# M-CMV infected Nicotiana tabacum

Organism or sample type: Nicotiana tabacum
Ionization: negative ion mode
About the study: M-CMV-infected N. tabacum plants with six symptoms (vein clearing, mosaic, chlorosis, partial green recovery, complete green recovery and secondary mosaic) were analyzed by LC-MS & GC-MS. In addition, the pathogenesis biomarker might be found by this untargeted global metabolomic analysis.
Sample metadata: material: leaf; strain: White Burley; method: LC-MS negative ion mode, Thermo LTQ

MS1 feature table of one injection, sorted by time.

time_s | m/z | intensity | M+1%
80 | 611.1 | 1.5e3 | 24
80 | 142.1 | 9.3e2 | -
80 | 305.2 | 9.1e2 | -
80 | 353.1 | 7.7e2 | -
81 | 311.1 | 1.3e3 | -
81 | 342.9 | 1.1e3 | -
81 | 421.3 | 4.6e2 | -
81 | 385.1 | 1.4e3 | -
81 | 358.2 | 6.4e2 | -
81 | 322.0 | 5.4e2 | -
82 | 234.2 | 1.7e3 | -
82 | 405.1 | 9.5e2 | -
82 | 433.3 | 5.6e2 | -
82 | 140.1 | 5.5e2 | -
82 | 470.4 | 5.2e2 | -
82 | 137.1 | 4.2e3 | -
82 | 327.0 | 2.0e3 | -
82 | 315.1 | 1.8e3 | 25
82 | 488.0 | 1.7e3 | -
82 | 261.1 | 1.3e3 | -
82 | 200.1 | 1.2e3 | -
82 | 299.1 | 1.2e3 | -
83 | 294.5 | 1.4e3 | -
83 | 399.2 | 1.3e3 | 31
83 | 415.2 | 1.2e3 | -
83 | 350.5 | 4.6e2 | -
83 | 267.1 | 1.3e3 | -
83 | 265.1 | 9.5e2 | -
83 | 309.1 | 9.2e2 | -
83 | 513.3 | 9.0e2 | -
83 | 367.1 | 7.7e2 | -
83 | 629.4 | 6.1e2 | -
83 | 251.0 | 2.7e3 | -
83 | 419.2 | 2.2e3 | 24
83 | 236.3 | 2.0e3 | -
83 | 250.2 | 1.8e3 | -
83 | 192.2 | 1.7e3 | -
83 | 264.5 | 1.2e3 | -
83 | 217.1 | 1.2e3 | -
83 | 221.0 | 1.0e3 | -
83 | 320.1 | 8.9e2 | -
83 | 366.4 | 7.1e2 | -
83 | 439.4 | 6.6e2 | -
83 | 497.3 | 5.9e2 | -
83 | 337.2 | 4.7e2 | -
84 | 249.1 | 2.1e3 | -
84 | 205.1 | 1.5e3 | -
84 | 220.1 | 1.3e3 | -
84 | 364.1 | 1.2e3 | -
84 | 418.4 | 7.5e2 | -
84 | 375.1 | 6.8e2 | -
84 | 248.1 | 6.2e2 | -
84 | 381.2 | 5.2e2 | -
85 | 323.2 | 1.6e3 | 26
85 | 359.2 | 1.3e3 | -
85 | 727.3 | 1.1e3 | 29
85 | 404.2 | 9.3e2 | -
85 | 437.1 | 2.1e3 | -
85 | 355.1 | 1.5e3 | -
85 | 273.1 | 4.8e2 | -
85 | 633.1 | 4.7e2 | -
86 | 293.3 | 1.6e3 | -
86 | 300.0 | 1.5e3 | -
86 | 302.0 | 1.3e3 | -
86 | 336.9 | 9.2e2 | -
86 | 240.2 | 7.3e2 | -
86 | 421.2 | 2.4e3 | 28
86 | 210.1 | 1.0e3 | -
87 | 382.2 | 1.4e3 | 36
87 | 665.0 | 7.5e2 | -
87 | 228.2 | 5.2e2 | -
87 | 459.9 | 1.9e3 | 23
87 | 340.0 | 6.7e2 | -
87 | 271.2 | 6.0e2 | -
87 | 445.9 | 5.0e2 | -
88 | 343.2 | 1.8e3 | 15
88 | 86.4 | 7.7e2 | -
88 | 206.3 | 1.1e3 | -
88 | 277.1 | 6.8e2 | -
89 | 236.6 | 3.3e3 | -
89 | 176.1 | 7.5e2 | -
89 | 267.1 | 6.3e2 | -
89 | 353.0 | 1.9e3 | 26
89 | 279.2 | 1.1e3 | -
90 | 132.2 | 2.7e3 | -
90 | 500.3 | 1.3e3 | -
90 | 278.5 | 8.1e2 | -
90 | 634.3 | 6.9e2 | 22
90 | 319.6 | 5.9e2 | -
90 | 316.7 | 5.9e2 | -
90 | 280.3 | 5.0e2 | -
90 | 293.1 | 2.5e3 | -
90 | 242.1 | 9.7e2 | -
90 | 335.2 | 8.4e2 | -
90 | 246.1 | 6.1e2 | -
91 | 515.2 | 3.3e3 | 31
91 | 245.1 | 1.9e3 | -
91 | 257.1 | 1.1e3 | 26
91 | 296.1 | 8.6e2 | -
92 | 228.1 | 7.7e2 | -
92 | 323.2 | 6.8e2 | -
92 | 222.1 | 1.8e3 | -
92 | 267.1 | 1.7e3 | -
92 | 367.2 | 1.5e3 | 22
92 | 309.0 | 8.1e2 | -
93 | 501.2 | 3.4e3 | 20
93 | 343.1 | 1.4e3 | -
93 | 344.2 | 5.8e2 | -
93 | 389.0 | 5.7e2 | -
94 | 382.2 | 1.1e3 | 39
94 | 359.3 | 9.6e2 | 32
94 | 270.2 | 5.2e2 | -
94 | 302.3 | 1.0e3 | -
94 | 728.3 | 9.0e2 | 34
94 | 259.0 | 6.3e2 | -
94 | 418.3 | 5.3e2 | -
94 | 371.1 | 4.7e2 | -
95 | 223.9 | 1.2e3 | -
95 | 206.3 | 1.1e3 | -
95 | 468.9 | 4.8e2 | -
95 | 358.1 | 1.7e3 | -
95 | 236.1 | 1.3e3 | -
95 | 295.2 | 7.7e2 | -
95 | 972.2 | 6.9e2 | -
95 | 327.2 | 6.8e2 | -
95 | 381.3 | 5.3e2 | -
95 | 340.1 | 4.9e2 | -
95 | 493.1 | 4.7e2 | -
96 | 250.8 | 2.7e3 | 16
96 | 328.0 | 2.0e3 | -
96 | 98.1 | 1.9e3 | -
96 | 454.0 | 1.3e3 | 34
96 | 196.1 | 8.5e2 | -
96 | 416.7 | 8.3e2 | -
96 | 316.6 | 5.3e2 | -
96 | 350.1 | 4.6e2 | -
96 | 331.8 | 4.1e3 | -
96 | 172.1 | 1.9e3 | -
96 | 304.9 | 1.5e3 | -
96 | 355.2 | 1.1e3 | -
96 | 268.3 | 8.5e2 | -
96 | 299.0 | 7.2e2 | -
97 | 269.2 | 1.5e3 | -
97 | 437.1 | 1.3e3 | 30
97 | 363.1 | 8.0e2 | -
97 | 204.2 | 5.4e2 | -
97 | 519.1 | 4.6e2 | -
97 | 167.1 | 3.9e3 | -
97 | 175.1 | 2.9e3 | -
97 | 377.1 | 2.5e3 | -
97 | 217.1 | 1.7e3 | -
97 | 372.2 | 8.6e2 | -
97 | 335.2 | 7.5e2 | -
97 | 384.9 | 5.1e2 | -
97 | 421.2 | 3.0e3 | 25
97 | 290.2 | 2.2e3 | -
97 | 380.2 | 1.3e3 | -
97 | 373.1 | 1.2e3 | -
97 | 292.3 | 7.8e2 | -
97 | 483.7 | 6.7e2 | -
97 | 334.9 | 6.2e2 | -
97 | 374.1 | 5.7e2 | -
97 | 402.3 | 4.8e2 | -
98 | 666.3 | 2.2e3 | -
98 | 325.2 | 1.1e3 | -
98 | 348.2 | 4.9e2 | -
98 | 178.3 | 1.4e3 | -
98 | 331.2 | 1.3e3 | -
98 | 229.1 | 1.2e3 | -
98 | 287.1 | 4.9e2 | -
99 | 666.0 | 7.8e2 | -
99 | 110.1 | 6.8e2 | -
100 | 291.1 | 5.0e2 | -
100 | 424.1 | 4.7e2 | -
100 | 126.0 | 1.1e3 | -
100 | 370.1 | 1.0e3 | -
101 | 154.1 | 1.6e3 | -
101 | 267.1 | 1.3e3 | 21
101 | 266.1 | 1.0e3 | -
101 | 420.3 | 6.2e2 | -
101 | 352.1 | 5.5e2 | -
101 | 353.0 | 2.1e3 | -
101 | 222.1 | 1.5e3 | -
101 | 377.1 | 1.0e3 | 33
101 | 391.1 | 5.7e2 | 34
102 | 301.1 | 1.5e3 | -
102 | 308.4 | 6.2e2 | -
102 | 364.2 | 5.4e2 | -
102 | 369.1 | 2.5e3 | -
102 | 384.2 | 1.2e3 | -
102 | 434.2 | 7.2e2 | 44
102 | 304.2 | 6.0e2 | -
103 | 251.1 | 3.9e3 | -
103 | 367.2 | 2.4e3 | 33
103 | 529.3 | 1.6e3 | -
103 | 361.2 | 9.8e2 | 26
103 | 433.1 | 8.9e2 | -
103 | 314.0 | 6.7e2 | -
103 | 375.8 | 5.4e2 | -
103 | 273.1 | 5.1e2 | -
103 | 393.0 | 2.1e3 | 24
103 | 250.4 | 1.5e3 | -
103 | 373.1 | 1.1e3 | -
103 | 307.1 | 1.1e3 | -
103 | 272.1 | 8.7e2 | -
103 | 190.2 | 8.7e2 | -
103 | 366.2 | 7.6e2 | -
103 | 376.2 | 5.6e2 | -
103 | 299.1 | 5.0e2 | -
104 | 355.0 | 3.7e3 | 19
104 | 201.1 | 3.5e3 | 17
104 | 311.1 | 6.1e2 | -
104 | 354.2 | 6.1e2 | -
104 | 351.0 | 2.2e3 | -
104 | 666.3 | 1.6e3 | 36
104 | 228.1 | 8.3e2 | -
104 | 160.3 | 7.6e2 | -
104 | 246.1 | 6.0e2 | -
104 | 488.4 | 5.1e2 | -
105 | 231.0 | 2.9e3 | -
105 | 301.1 | 2.6e3 | -
105 | 429.1 | 1.0e3 | -
105 | 293.1 | 1.7e3 | -
105 | 657.1 | 1.3e3 | 29
105 | 404.2 | 4.6e2 | -
106 | 178.2 | 3.4e3 | -
106 | 403.2 | 7.3e2 | -
106 | 244.2 | 6.4e2 | -
106 | 435.3 | 5.7e2 | -
106 | 425.3 | 5.0e2 | 42
106 | 339.2 | 3.7e3 | 13
106 | 258.2 | 8.0e2 | -
106 | 337.2 | 6.4e2 | -
106 | 224.1 | 5.7e2 | -
106 | 386.1 | 5.7e2 | -
106 | 515.3 | 4.6e2 | -
107 | 385.1 | 1.3e3 | -
107 | 279.1 | 1.1e3 | -
107 | 192.2 | 9.6e2 | -
107 | 447.3 | 9.4e2 | -
107 | 326.0 | 9.2e2 | -
107 | 343.1 | 3.1e3 | -
107 | 431.3 | 1.0e3 | -
107 | 379.0 | 7.2e2 | -
107 | 369.2 | 6.4e2 | -
107 | 296.2 | 4.8e2 | -
108 | 335.0 | 8.9e2 | -
108 | 345.9 | 6.7e2 | -
108 | 377.1 | 6.1e2 | -
108 | 314.1 | 1.4e3 | -
108 | 297.2 | 1.1e3 | -
108 | 245.0 | 1.1e3 | -
108 | 370.2 | 8.3e2 | -
108 | 350.5 | 7.4e2 | -
108 | 262.3 | 7.2e2 | -
108 | 247.0 | 6.6e2 | -
108 | 414.3 | 5.3e2 | -
109 | 317.1 | 3.4e3 | -
109 | 361.1 | 8.7e2 | -
109 | 363.1 | 5.3e2 | -
109 | 504.1 | 4.4e3 | 34
109 | 291.1 | 5.1e2 | -
110 | 572.2 | 7.4e2 | -
110 | 452.1 | 5.3e2 | 36
111 | 287.1 | 9.1e2 | -
111 | 429.2 | 6.4e2 | -
111 | 421.0 | 1.1e3 | -
111 | 387.2 | 6.5e2 | -
111 | 292.2 | 6.5e2 | -
111 | 319.6 | 5.2e2 | -
112 | 381.1 | 1.1e3 | -
112 | 277.1 | 4.8e2 | -
112 | 394.2 | 4.7e2 | -
112 | 206.2 | 1.3e3 | -
112 | 86.4 | 1.2e3 | -
112 | 279.3 | 6.8e2 | -
113 | 311.2 | 3.5e3 | 18
113 | 155.0 | 2.0e3 | -
113 | 361.0 | 9.7e2 | -
113 | 285.1 | 7.2e2 | -
113 | 504.2 | 3.2e3 | 31
113 | 345.1 | 2.8e3 | -
113 | 405.2 | 1.2e3 | -
113 | 349.1 | 4.6e2 | -
114 | 509.1 | 1.5e3 | -
114 | 403.2 | 2.0e3 | -
114 | 433.2 | 1.5e3 | 28
114 | 142.1 | 8.7e2 | -
115 | 279.0 | 3.4e3 | 20
115 | 315.1 | 3.3e3 | -
115 | 452.3 | 2.2e3 | 20
115 | 317.3 | 2.0e3 | -
115 | 304.0 | 1.3e3 | -
115 | 382.2 | 1.3e3 | -
115 | 346.1 | 1.1e3 | -
115 | 451.3 | 9.7e2 | -
115 | 259.1 | 6.7e2 | -
115 | 385.3 | 6.5e2 | -
115 | 409.2 | 6.1e2 | -
115 | 384.3 | 5.9e2 | -
115 | 325.1 | 5.7e2 | -
115 | 365.2 | 5.5e2 | -
115 | 347.1 | 5.1e2 | -
115 | 459.3 | 4.8e2 | -
115 | 256.2 | 3.4e3 | 20
115 | 217.1 | 3.2e3 | -
115 | 249.1 | 2.5e3 | -
115 | 358.2 | 2.4e3 | -
115 | 231.1 | 2.0e3 | -
115 | 216.1 | 1.6e3 | -
115 | 289.0 | 1.4e3 | -
115 | 230.1 | 1.3e3 | -
115 | 240.1 | 1.3e3 | -
115 | 215.1 | 1.3e3 | -
115 | 111.1 | 1.2e3 | -
115 | 242.1 | 1.2e3 | -
115 | 229.1 | 1.2e3 | -
115 | 359.2 | 1.2e3 | 33
115 | 244.2 | 9.2e2 | -
115 | 357.3 | 9.0e2 | -
115 | 352.3 | 8.9e2 | -
115 | 333.8 | 8.6e2 | -
115 | 248.1 | 8.2e2 | -
115 | 443.2 | 8.1e2 | -
115 | 302.3 | 7.7e2 | -
115 | 554.7 | 7.6e2 | 59
115 | 450.2 | 7.1e2 | -
115 | 274.2 | 7.0e2 | -
115 | 416.3 | 6.3e2 | -
115 | 383.3 | 5.9e2 | -
115 | 348.0 | 5.6e2 | -
115 | 554.0 | 5.6e2 | -
115 | 367.0 | 4.6e2 | -
115 | 401.2 | 4.5e2 | -
116 | 307.2 | 3.7e3 | 18
116 | 222.2 | 1.7e3 | -
116 | 265.2 | 1.1e3 | -
116 | 323.2 | 7.7e2 | -
116 | 332.2 | 5.5e2 | -
116 | 333.2 | 1.1e3 | -
116 | 306.1 | 8.1e2 | -
116 | 316.2 | 5.3e2 | -
117 | 270.1 | 3.7e3 | 20
117 | 210.0 | 1.2e3 | -
117 | 353.2 | 1.0e3 | -
117 | 398.4 | 5.4e2 | -
117 | 457.4 | 5.3e2 | -
117 | 222.9 | 2.6e3 | -
117 | 403.2 | 2.0e3 | 35
117 | 236.2 | 1.2e3 | -
117 | 247.1 | 1.0e3 | -
117 | 551.2 | 8.3e2 | 33
117 | 326.1 | 5.6e2 | -
117 | 526.2 | 4.7e2 | -
118 | 243.1 | 1.1e3 | -
118 | 192.2 | 1.1e3 | -
118 | 208.0 | 1.1e3 | -
118 | 86.5 | 9.4e2 | -
118 | 544.1 | 6.9e2 | -
119 | 515.3 | 2.7e3 | 20
119 | 335.2 | 9.0e2 | -
119 | 419.2 | 8.8e2 | -
119 | 369.2 | 6.0e2 | -
119 | 264.6 | 6.0e2 | -
119 | 327.1 | 3.2e3 | 24
119 | 265.2 | 1.8e3 | -
119 | 331.1 | 1.2e3 | -
120 | 266.1 | 1.3e3 | -
120 | 329.1 | 1.3e3 | -
120 | 504.2 | 1.9e3 | 36
120 | 263.0 | 6.6e2 | -
120 | 160.0 | 5.5e2 | -
121 | 431.3 | 8.7e2 | -
121 | 377.2 | 8.7e2 | 39
121 | 506.2 | 7.9e2 | 32
121 | 278.3 | 7.5e2 | -
121 | 241.2 | 2.0e3 | -
121 | 401.1 | 1.5e3 | 32
121 | 481.2 | 1.2e3 | 32
121 | 220.2 | 8.9e2 | -
121 | 309.2 | 7.5e2 | -
121 | 499.4 | 5.3e2 | -
122 | 359.1 | 8.2e2 | -
122 | 295.1 | 8.2e2 | -
122 | 275.1 | 5.3e2 | -
122 | 433.3 | 5.2e2 | -
122 | 436.3 | 1.5e3 | 30
122 | 345.1 | 1.5e3 | 25
122 | 403.2 | 1.4e3 | -
122 | 250.2 | 1.4e3 | -
123 | 325.0 | 5.2e2 | -
123 | 372.1 | 6.5e2 | -
123 | 445.2 | 5.2e2 | -
124 | 504.2 | 2.4e3 | 30
124 | 488.9 | 1.7e3 | -
124 | 409.9 | 1.3e3 | -
124 | 292.5 | 7.3e2 | -
124 | 455.1 | 6.5e2 | -
124 | 348.8 | 4.6e2 | -
124 | 382.2 | 1.8e3 | -
